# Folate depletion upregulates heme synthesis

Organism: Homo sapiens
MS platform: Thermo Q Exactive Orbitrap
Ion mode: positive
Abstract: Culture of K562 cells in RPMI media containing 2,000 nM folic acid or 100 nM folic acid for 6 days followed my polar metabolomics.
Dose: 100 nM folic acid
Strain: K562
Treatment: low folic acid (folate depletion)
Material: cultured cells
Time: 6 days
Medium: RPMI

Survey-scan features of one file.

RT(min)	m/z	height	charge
9.31	344.066	3.3e5	-
9.31	169.986	2.7e5	-
9.31	130.064	2.2e5	-
9.31	315.175	2.2e5	-
9.31	157.080	1.9e5	-
9.31	404.113	1.0e5	-
9.35	292.042	7.7e5	1
9.35	88.039	3.1e5	-
9.35	342.042	2.5e5	-
9.35	134.058	1.8e5	-
9.35	237.196	1.5e5	-
9.38	155.043	1.6e6	-
9.38	116.034	1.5e6	-
9.38	228.050	5.1e5	-
9.38	74.024	3.6e5	-
9.38	361.183	3.1e5	-
9.38	269.077	3.0e5	-
9.38	374.083	2.3e5	-
9.38	323.145	2.1e5	-
9.38	113.071	2.0e5	-
9.38	142.014	1.8e5	-
9.38	159.998	1.7e5	-
9.38	170.045	1.4e5	-
9.38	277.180	1.2e5	-
9.38	276.071	1.2e5	-
9.38	227.055	1.1e5	-
9.38	334.077	1.1e5	-
9.38	234.077	1.1e5	-
9.42	277.103	8.8e5	-
9.42	352.055	4.2e5	-
9.42	176.103	3.7e5	-
9.42	154.044	3.1e5	-
9.42	268.103	3.0e5	-
9.42	374.037	2.5e5	-
9.42	308.020	1.9e5	-
9.42	238.092	1.7e5	-
9.42	158.154	1.6e5	-
9.42	338.341	1.6e5	-
9.42	361.172	1.4e5	-
9.42	214.035	1.4e5	-
9.42	187.127	1.1e5	-
9.46	136.061	1.3e6	-
9.46	186.160	5.2e5	-
9.46	162.087	5.0e5	-
9.46	659.140	4.5e5	-
9.46	299.124	3.9e5	-
9.46	246.097	2.9e5	-
9.46	323.108	2.3e5	-
9.46	332.078	1.8e5	-
9.46	72.045	1.5e5	-
9.46	226.180	1.5e5	-
9.46	288.071	1.5e5	-
9.46	131.118	1.4e5	-
9.49	76.020	2.5e5	-
9.49	267.098	2.1e5	-
9.49	264.108	1.7e5	-
9.49	420.332	1.4e5	-
9.53	76.022	9.8e5	-
9.53	637.158	8.9e5	1
9.53	162.022	8.7e5	-
9.53	245.059	5.0e5	-
9.53	290.081	4.3e5	-
9.53	291.064	4.2e5	-
9.53	142.032	3.5e5	-
9.53	653.123	3.3e5	-
9.53	330.061	3.1e5	-
9.53	77.022	3.0e5	-
9.53	346.038	2.9e5	-
9.53	116.017	2.8e5	-
9.53	246.564	2.2e5	-
9.53	344.181	2.1e5	-
9.53	101.060	2.0e5	-
9.53	272.087	2.0e5	-
9.53	245.077	1.9e5	-
9.53	260.077	1.7e5	-
9.53	203.114	1.7e5	-
9.53	786.599	1.3e5	-
9.53	194.118	1.3e5	-
9.53	274.056	1.2e5	-
9.53	144.012	1.2e5	-
9.53	287.088	1.1e5	-
9.53	199.169	1.1e5	-
9.53	215.066	1.1e5	-
9.56	229.082	8.2e5	-
9.56	308.067	8.2e5	-
9.56	384.115	6.0e5	-
9.56	519.180	5.2e5	-
9.56	306.082	5.1e5	-
9.56	500.095	2.0e5	-
9.56	273.108	1.7e5	-
9.56	386.069	1.7e5	-
9.56	333.176	1.5e5	-
9.56	163.133	1.1e5	-
9.60	252.108	1.2e6	-
9.60	162.076	7.7e5	-
9.60	175.071	5.9e5	-
9.60	247.093	3.1e5	-
9.60	215.223	2.4e5	-
9.60	492.122	2.1e5	-
9.60	144.066	1.8e5	-
9.60	246.061	1.7e5	-
9.60	179.107	1.4e5	-
9.63	298.097	9.3e5	-
9.63	425.045	4.7e5	-
9.63	230.066	3.3e5	-
9.63	420.319	1.8e5	-
9.63	173.056	1.6e5	-
9.67	513.140	1.6e6	1
9.67	491.158	1.2e6	-
9.67	148.053	8.5e5	-
9.67	148.108	4.9e5	-
9.67	320.061	1.5e5	-
9.70	184.140	1.3e6	-
9.70	149.058	1.0e6	-
9.70	184.058	1.0e6	-
9.70	131.034	8.2e5	-
9.70	154.074	7.3e5	-
9.70	130.045	6.7e5	-
9.70	317.083	6.2e5	-
9.70	184.046	5.6e5	-
9.70	211.057	4.6e5	-
9.70	184.095	4.1e5	-
9.70	85.029	3.5e5	-
9.70	264.055	3.4e5	-
9.70	238.045	3.2e5	-
9.70	130.010	2.3e5	-
9.70	80.974	2.2e5	-
9.70	470.144	2.2e5	-
9.70	130.090	1.7e5	-
9.74	427.106	1.4e6	-
9.74	222.029	1.1e6	-
9.74	198.038	8.7e5	-
9.74	86.096	8.6e5	-
9.74	264.047	6.1e5	-
9.74	263.050	5.6e5	-
9.74	148.080	5.2e5	-
9.74	389.121	5.0e5	-
9.74	333.061	4.5e5	-
9.74	166.063	3.4e5	-
9.74	399.130	2.9e5	-
9.74	247.140	2.8e5	-
9.74	761.588	2.5e5	-
9.78	381.103	8.3e5	-
9.78	395.162	6.4e5	-
9.78	71.073	2.7e5	-
9.78	353.108	2.4e5	-
9.81	263.055	5.1e5	-
9.81	383.094	3.4e5	-
9.81	82.014	3.2e5	-
9.81	194.066	3.1e5	-
9.81	158.154	1.7e5	-
9.81	157.080	1.7e5	-
9.85	280.103	1.1e6	-
9.85	74.097	9.1e5	-
9.85	323.087	7.0e5	-
9.85	184.052	2.8e5	-
9.85	420.332	1.5e5	-
9.85	184.108	1.2e5	-
9.88	200.056	8.7e5	-
9.88	229.082	6.2e5	-
9.88	159.077	2.6e5	-
9.88	178.009	2.5e5	-
9.88	388.049	2.4e5	-
9.88	208.082	2.2e5	-
9.88	299.051	2.1e5	-
9.88	90.055	2.0e5	-
9.88	247.093	1.8e5	-
9.92	74.024	1.4e6	-
9.92	98.984	9.0e5	-
9.92	340.028	8.1e5	-
9.92	269.029	5.7e5	-
9.92	173.056	4.3e5	-
9.92	358.123	3.5e5	-
9.92	197.041	3.4e5	-
9.92	230.066	2.6e5	-
9.92	464.097	2.6e5	-
9.92	336.140	2.6e5	-
9.92	139.055	2.3e5	-
9.92	278.087	2.2e5	-
9.92	289.052	2.1e5	-
9.92	161.129	1.9e5	-
9.92	291.069	1.8e5	-
9.92	233.059	1.8e5	-
9.92	249.108	1.7e5	-
9.92	365.106	1.7e5	-
9.92	786.601	1.6e5	-
9.92	470.144	1.6e5	-
9.92	184.047	1.5e5	-
9.92	251.000	1.4e5	-
9.92	536.166	1.2e5	-
9.92	285.119	1.2e5	-
9.92	332.562	1.2e5	-
9.95	173.021	1.0e6	-
9.95	271.104	6.7e5	-
9.95	184.008	4.7e5	-
9.95	282.118	3.7e5	-
9.95	263.087	2.9e5	-
9.95	195.003	2.8e5	-
9.95	328.125	2.2e5	-
9.95	291.083	1.9e5	-
